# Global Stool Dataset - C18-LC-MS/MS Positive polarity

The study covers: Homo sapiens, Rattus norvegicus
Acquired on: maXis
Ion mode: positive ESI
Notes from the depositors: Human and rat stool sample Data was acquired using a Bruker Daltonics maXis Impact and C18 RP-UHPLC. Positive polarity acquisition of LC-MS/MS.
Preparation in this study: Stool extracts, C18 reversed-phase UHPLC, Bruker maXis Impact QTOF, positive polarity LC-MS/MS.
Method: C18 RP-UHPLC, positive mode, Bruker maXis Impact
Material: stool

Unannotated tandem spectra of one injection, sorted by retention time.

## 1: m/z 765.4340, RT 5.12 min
120.0794[29%]
129.1017[22%]
133.0858[100%]
155.0724[21%]
159.0774[20%]
166.0898[26%]
177.1100[78%]
180.0993[28%]
187.1423[52%]
189.1213[28%]
199.0912[26%]
239.1458[24%]
243.1272[21%]
261.1311[35%]
272.1695[21%]
298.6737[21%]
303.1687[22%]
305.1542[34%]
331.1763[21%]
349.1834[31%]
393.2116[34%]
433.1401[23%]
437.2350[24%]
481.2582[28%]
525.2825[31%]
762.4046[98%]
762.9079[65%]
763.4059[50%]

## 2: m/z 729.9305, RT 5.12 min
120.0808[36%]
129.1003[33%]
133.0853[100%]
136.0753[26%]
138.0560[22%]
157.1318[24%]
166.0847[20%]
173.0933[30%]
175.0940[22%]
177.1105[52%]
180.1014[57%]
186.0878[21%]
213.0863[20%]
215.1337[24%]
221.1341[20%]
242.1452[22%]
243.1237[19%]
259.0978[24%]
268.0965[25%]
305.1502[34%]
339.2017[20%]
349.1772[29%]
393.2079[44%]
437.2337[36%]
481.2598[30%]
525.2868[33%]
569.3121[28%]
580.1615[26%]

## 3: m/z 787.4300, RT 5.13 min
120.0794[8%]
133.0854[33%]
136.0728[10%]
155.0686[9%]
177.1120[23%]
180.1008[8%]
215.1367[8%]
226.1181[8%]
230.1128[8%]
261.1365[7%]
283.1739[8%]
303.1672[8%]
309.1881[8%]
345.1463[10%]
371.2269[7%]
375.1979[10%]
393.2036[14%]
397.2390[7%]
419.2195[9%]
437.2351[11%]
481.2567[20%]
525.2865[7%]
556.2874[7%]
569.3107[9%]
784.4175[12%]
784.9213[14%]
785.4199[10%]
787.4286[100%]

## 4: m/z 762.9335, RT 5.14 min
120.0785[19%]
129.1015[19%]
133.0844[100%]
134.0864[16%]
136.0754[24%]
175.0932[12%]
177.1125[52%]
180.0997[14%]
187.1433[32%]
195.1196[13%]
215.1383[13%]
221.1382[15%]
229.1547[21%]
243.1191[12%]
261.1315[16%]
272.1699[13%]
287.1521[17%]
299.1759[15%]
305.1512[20%]
331.1729[22%]
349.1830[21%]
393.2076[35%]
419.2232[17%]
437.2334[26%]
481.2579[38%]
525.2848[48%]
569.3130[28%]
613.3364[23%]

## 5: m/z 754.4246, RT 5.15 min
113.0605[8%]
120.0801[16%]
133.0859[38%]
136.0756[9%]
155.0799[16%]
166.0903[7%]
177.1108[27%]
180.1018[11%]
187.0694[8%]
199.1797[9%]
217.1024[7%]
221.1324[9%]
227.1752[23%]
243.1309[11%]
284.1227[41%]
305.1543[13%]
327.1984[8%]
331.1750[10%]
349.1852[15%]
393.2038[17%]
415.2178[100%]
416.2212[23%]
437.2349[11%]
481.2603[12%]
525.2858[20%]
528.2975[16%]
569.3135[9%]
613.3402[8%]

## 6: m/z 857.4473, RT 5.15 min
110.0694[26%]
116.0687[20%]
120.0805[35%]
136.0725[40%]
159.0895[27%]
169.0960[19%]
180.1026[25%]
201.1250[20%]
216.1108[27%]
229.1537[35%]
244.1075[22%]
272.1744[23%]
303.1718[31%]
374.1753[28%]
402.1785[18%]
427.1778[20%]
471.1937[24%]
471.2370[25%]
498.2064[23%]
499.2021[24%]
516.2187[33%]
542.2645[21%]
601.3085[41%]
611.2865[25%]
612.2804[25%]
613.2809[28%]
629.3008[100%]
630.3030[60%]

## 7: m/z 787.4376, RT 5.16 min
111.0443[5%]
113.0589[4%]
120.0792[7%]
129.0992[4%]
133.0860[21%]
134.0897[4%]
136.0735[4%]
155.0724[4%]
177.1101[13%]
243.1281[4%]
244.1275[4%]
261.1303[5%]
287.1477[6%]
305.1582[6%]
349.1808[7%]
357.2121[4%]
393.2090[9%]
437.2328[5%]
481.2592[5%]
482.2669[4%]
486.2542[4%]
525.2833[9%]
570.3108[5%]
784.4208[12%]
784.9186[18%]
785.4207[9%]
785.9236[5%]
787.4282[100%]

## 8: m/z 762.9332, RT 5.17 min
120.0805[23%]
129.1013[15%]
133.0858[100%]
136.0766[13%]
137.0590[19%]
155.0717[17%]
159.0751[14%]
175.0937[20%]
177.1113[61%]
180.1031[16%]
187.1428[32%]
188.1033[15%]
199.0978[23%]
215.1368[19%]
229.1578[18%]
261.1299[13%]
283.1756[14%]
305.1571[27%]
343.1586[13%]
349.1831[14%]
393.2079[27%]
437.2345[23%]
463.2478[14%]
481.2622[22%]
482.2691[13%]
507.2815[13%]
525.2900[38%]
569.3121[21%]

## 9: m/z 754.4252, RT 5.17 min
110.0716[24%]
120.0816[44%]
129.1027[38%]
133.0854[59%]
151.0398[23%]
171.1163[31%]
173.1264[26%]
177.1099[51%]
180.1024[52%]
187.1072[24%]
187.1417[25%]
201.1177[25%]
229.1559[21%]
243.1322[23%]
286.1358[24%]
287.1475[31%]
289.1556[22%]
301.1114[26%]
305.1560[39%]
385.1814[25%]
393.2075[23%]
415.2189[100%]
437.2354[41%]
482.2690[24%]
526.2885[23%]
528.2996[24%]
551.3060[23%]
657.3669[21%]

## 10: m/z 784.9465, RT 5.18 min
133.0847[100%]
137.0583[16%]
166.0857[29%]
175.0943[11%]
177.1105[73%]
180.1008[13%]
201.1232[18%]
215.1397[17%]
229.1531[18%]
243.1303[19%]
244.1327[14%]
261.1312[12%]
287.1443[12%]
291.1716[17%]
305.1559[25%]
331.1714[12%]
332.1772[11%]
349.1833[24%]
371.2278[14%]
393.2080[42%]
437.2333[31%]
481.2589[29%]
482.2610[17%]
486.2523[14%]
525.2823[35%]
599.3329[13%]
613.3369[16%]
635.3271[14%]

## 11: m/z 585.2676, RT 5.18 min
102.0539[53%]
110.0694[32%]
120.0814[53%]
124.0764[26%]
136.0768[25%]
166.0853[38%]
180.1012[100%]
201.1238[28%]
211.1385[31%]
226.1180[26%]
227.1745[36%]
228.1403[28%]
229.1533[30%]
243.1433[37%]
266.1117[25%]
284.0878[73%]
295.0721[36%]
295.1718[30%]
297.1450[28%]
301.1566[42%]
303.1695[35%]
304.1712[39%]
329.1892[25%]
376.1880[25%]
460.1523[25%]
532.1078[29%]
550.1336[35%]
583.3725[29%]

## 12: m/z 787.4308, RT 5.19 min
110.0708[4%]
120.0805[8%]
129.1023[4%]
133.0858[15%]
137.0580[4%]
175.0955[5%]
177.1107[13%]
187.1422[4%]
213.1203[3%]
244.1295[3%]
261.1296[5%]
331.1717[3%]
349.1811[7%]
393.2065[4%]
437.2358[9%]
438.2406[4%]
481.2569[6%]
482.2632[5%]
486.2567[3%]
525.2895[14%]
569.3109[6%]
570.3149[4%]
613.3436[4%]
784.4169[15%]
784.9193[10%]
785.4222[9%]
785.9246[3%]
787.4281[100%]

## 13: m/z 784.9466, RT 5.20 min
113.0585[17%]
133.0852[100%]
136.0745[19%]
155.0692[24%]
166.0876[32%]
177.1112[80%]
180.1013[17%]
221.1386[22%]
227.1044[22%]
243.1252[17%]
244.1248[21%]
261.1318[29%]
265.1643[18%]
291.1697[34%]
305.1541[34%]
345.1429[17%]
349.1793[31%]
393.2085[49%]
394.2107[24%]
419.2252[16%]
437.2324[42%]
438.2344[19%]
481.2605[65%]
482.2659[34%]
525.2858[44%]
526.2857[21%]
569.3110[55%]
613.3388[32%]

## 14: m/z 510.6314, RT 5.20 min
109.0667[33%]
110.0697[55%]
111.0740[43%]
120.0815[54%]
129.1005[77%]
133.0844[100%]
136.0385[36%]
136.0746[56%]
137.0646[32%]
146.0966[37%]
155.0699[44%]
166.0846[48%]
170.1185[33%]
175.1177[51%]
177.1106[59%]
180.0999[87%]
192.1006[47%]
219.1458[32%]
229.1530[37%]
246.1544[41%]
317.0695[36%]
331.1695[35%]
371.2503[45%]
386.1803[38%]
392.0869[47%]
476.1194[42%]
494.1307[70%]
495.1345[41%]

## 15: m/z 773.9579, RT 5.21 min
120.0811[19%]
129.1026[40%]
130.0862[19%]
133.0857[100%]
136.0755[25%]
155.0705[31%]
166.0849[21%]
175.0951[19%]
175.1178[19%]
177.1110[80%]
183.1458[19%]
185.0855[25%]
187.1440[37%]
205.0941[21%]
221.1349[21%]
229.1514[20%]
261.1268[23%]
287.1455[22%]
302.1464[22%]
303.1708[33%]
305.1579[37%]
312.2274[22%]
349.1857[20%]
393.2068[33%]
421.1401[29%]
470.1901[19%]
481.2608[29%]
525.2901[23%]

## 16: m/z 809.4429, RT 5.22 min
120.0801[6%]
133.0851[12%]
136.0744[4%]
155.0703[4%]
177.1105[8%]
180.0999[3%]
217.0972[3%]
227.1020[3%]
261.1285[3%]
305.1530[6%]
331.1674[5%]
349.1826[6%]
375.1964[4%]
393.2094[5%]
419.2204[4%]
437.2337[5%]
481.2561[6%]
482.2644[3%]
525.2842[6%]
569.3127[4%]
570.3135[3%]
609.3032[3%]
613.3393[4%]
701.3891[3%]
806.4274[9%]
806.9292[11%]
807.4335[5%]
809.4387[100%]

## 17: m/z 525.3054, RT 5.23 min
107.0857[16%]
110.0702[16%]
113.0598[20%]
120.0805[44%]
124.0788[16%]
129.1022[21%]
133.0859[100%]
137.0584[26%]
143.1210[17%]
144.0860[14%]
155.0692[40%]
156.0741[13%]
166.0844[35%]
171.1138[16%]
175.0862[30%]
177.1108[33%]
180.1009[29%]
187.0867[13%]
232.0648[15%]
237.0779[14%]
261.1285[21%]
313.1602[13%]
331.1678[13%]
340.1408[15%]
377.0733[21%]
402.1989[30%]
467.1779[13%]
481.2632[14%]

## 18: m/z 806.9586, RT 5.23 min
120.0812[18%]
131.0730[14%]
133.0848[100%]
137.0587[27%]
155.0690[20%]
166.0874[15%]
175.0930[19%]
177.1121[29%]
180.1008[22%]
199.0985[14%]
215.1422[14%]
261.1295[16%]
283.1724[20%]
303.1712[26%]
305.1565[26%]
327.2002[19%]
349.1812[34%]
375.1960[17%]
393.2054[45%]
437.2341[28%]
438.2295[22%]
481.2606[40%]
507.2720[20%]
525.2856[45%]
569.3115[33%]
570.3096[19%]
613.3375[23%]
657.3593[25%]

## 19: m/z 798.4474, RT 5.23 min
110.0697[18%]
129.1018[15%]
131.0686[21%]
133.0847[100%]
136.0744[21%]
159.0739[14%]
175.0954[17%]
177.1111[38%]
180.1006[22%]
199.0973[14%]
200.1009[13%]
210.1136[11%]
301.1572[11%]
303.1674[20%]
305.1578[24%]
327.1979[12%]
349.1802[22%]
393.2120[19%]
394.2050[14%]
419.2260[12%]
433.2070[14%]
437.2360[33%]
481.2592[44%]
521.2588[12%]
525.2846[43%]
552.3022[12%]
569.3118[20%]
613.3425[11%]

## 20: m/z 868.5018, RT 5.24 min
868.5026[100%]

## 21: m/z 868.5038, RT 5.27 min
133.0864[2%]
136.0755[1%]
166.0843[1%]
177.1120[1%]
180.1025[1%]
201.0804[1%]
204.0867[1%]
221.0937[1%]
221.1321[1%]
229.1408[1%]
242.1430[1%]
245.0732[1%]
261.1277[1%]
303.1740[1%]
317.1133[1%]
393.2069[1%]
525.2887[1%]
526.2985[1%]
868.5046[100%]

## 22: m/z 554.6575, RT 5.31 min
111.0443[15%]
111.0710[14%]
113.0587[18%]
120.0809[42%]
125.0585[15%]
129.1011[15%]
131.0684[19%]
133.0855[100%]
137.0617[18%]
153.0542[16%]
155.0710[24%]
156.0783[17%]
157.0847[15%]
159.1119[27%]
166.0863[16%]
168.1041[14%]
177.1123[46%]
178.1141[15%]
180.1031[22%]
199.1007[13%]
239.1473[15%]
286.1603[15%]
351.1355[14%]
355.1547[19%]
393.1696[17%]
437.2372[19%]
439.1711[23%]
481.2604[32%]

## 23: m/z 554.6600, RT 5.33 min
120.0814[45%]
133.0856[79%]
136.0784[19%]
137.0593[21%]
137.0731[20%]
159.0894[20%]
159.1125[25%]
173.1268[49%]
175.1166[29%]
177.1105[57%]
180.0998[35%]
191.1149[19%]
201.1228[35%]
207.1124[27%]
223.1526[25%]
229.1569[19%]
235.1072[31%]
239.1447[22%]
256.1311[22%]
287.0947[18%]
316.1487[25%]
393.1689[54%]
409.1322[28%]
415.1542[22%]
421.1633[31%]
439.1731[100%]
529.3440[53%]
530.3477[24%]

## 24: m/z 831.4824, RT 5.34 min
120.0809[26%]
133.0862[15%]
173.1284[83%]
175.1194[20%]
180.0980[16%]
201.1232[51%]
219.1102[13%]
235.1064[33%]
263.1026[21%]
271.1721[13%]
288.2022[14%]
303.1691[14%]
316.1501[100%]
317.1527[18%]
334.1380[25%]
348.1510[18%]
401.2864[16%]
435.2223[18%]
436.2291[12%]
463.2142[18%]
506.2552[11%]
516.2403[16%]
529.3433[32%]
534.2540[24%]
535.2581[20%]
642.4282[11%]
663.2922[14%]
734.3340[13%]

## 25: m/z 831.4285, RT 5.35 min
120.0814[25%]
133.0862[11%]
173.1284[60%]
174.1307[14%]
175.1189[24%]
180.1010[15%]
201.0869[18%]
201.1235[44%]
219.1137[15%]
229.1189[12%]
235.1079[30%]
263.1026[33%]
288.2044[13%]
303.1709[11%]
316.1501[100%]
317.1544[12%]
334.1405[12%]
387.1850[10%]
401.2862[19%]
435.2226[10%]
445.2076[10%]
463.2146[11%]
516.2372[11%]
529.3459[30%]
530.3497[10%]
534.2572[20%]
756.4735[12%]
831.4279[10%]

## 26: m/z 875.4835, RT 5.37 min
99.0434[9%]
129.1019[8%]
131.0670[12%]
133.0852[32%]
136.0738[9%]
137.0834[8%]
163.0718[8%]
175.0950[9%]
177.1107[20%]
180.1012[18%]
204.0864[12%]
216.0967[11%]
217.1333[10%]
221.1402[9%]
229.1223[7%]
300.2642[10%]
303.1660[8%]
305.1583[8%]
327.2001[8%]
393.2076[12%]
437.2315[12%]
481.2573[19%]
569.3135[8%]
613.3347[13%]
657.3700[8%]
872.4838[13%]
872.9730[15%]
875.4829[100%]

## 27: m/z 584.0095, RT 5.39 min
104.0523[23%]
110.0694[28%]
113.0567[33%]
120.0785[31%]
129.1012[23%]
131.0714[24%]
133.0863[100%]
137.0579[53%]
143.0845[16%]
155.0687[17%]
166.0869[21%]
177.1115[67%]
180.1016[30%]
201.1208[19%]
206.0851[17%]
215.1396[21%]
229.1488[23%]
266.0814[35%]
283.0852[25%]
283.1776[20%]
284.0919[52%]
289.1530[16%]
299.1392[22%]
343.1664[39%]
346.1438[16%]
459.1298[21%]
481.2655[17%]
581.3622[19%]

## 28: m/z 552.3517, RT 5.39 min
96.0440[8%]
110.0690[11%]
116.0715[8%]
120.0806[10%]
126.0551[11%]
134.0969[8%]
136.0742[11%]
137.0557[9%]
144.0650[35%]
145.0464[10%]
149.0540[8%]
159.0928[9%]
162.0759[100%]
163.0791[17%]
164.0338[8%]
164.0801[9%]
180.1012[9%]
200.1406[10%]
245.1535[8%]
301.1566[13%]
327.2679[16%]
337.2501[8%]
355.2621[25%]
373.2698[15%]
391.1337[10%]
409.1361[30%]
410.1407[14%]
529.3502[9%]

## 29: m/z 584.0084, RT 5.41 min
110.0706[17%]
120.0805[45%]
129.1018[35%]
133.0841[62%]
136.0749[34%]
137.0600[20%]
138.0932[15%]
157.0874[18%]
159.0903[16%]
160.1113[16%]
166.0824[24%]
177.1097[50%]
180.1008[58%]
185.1674[26%]
201.1226[16%]
205.0949[18%]
229.1539[28%]
248.0545[15%]
266.0791[25%]
284.0913[100%]
285.0907[17%]
301.1536[17%]
303.1720[17%]
318.1804[19%]
343.1625[16%]
357.1822[16%]
385.1247[15%]
400.0981[16%]

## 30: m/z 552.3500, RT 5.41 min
96.0445[37%]
110.0697[47%]
120.0795[28%]
126.0559[28%]
138.0904[20%]
144.0645[32%]
159.0907[20%]
160.0383[32%]
162.0767[100%]
163.0803[26%]
166.0853[31%]
180.0992[71%]
183.1118[30%]
201.1201[29%]
206.1147[58%]
223.1634[21%]
267.1069[22%]
273.1199[22%]
276.1590[49%]
277.1611[26%]
304.1182[22%]
332.1024[21%]
355.2616[20%]
409.1389[72%]
410.1393[46%]
411.1534[47%]
425.1518[22%]
534.2213[30%]
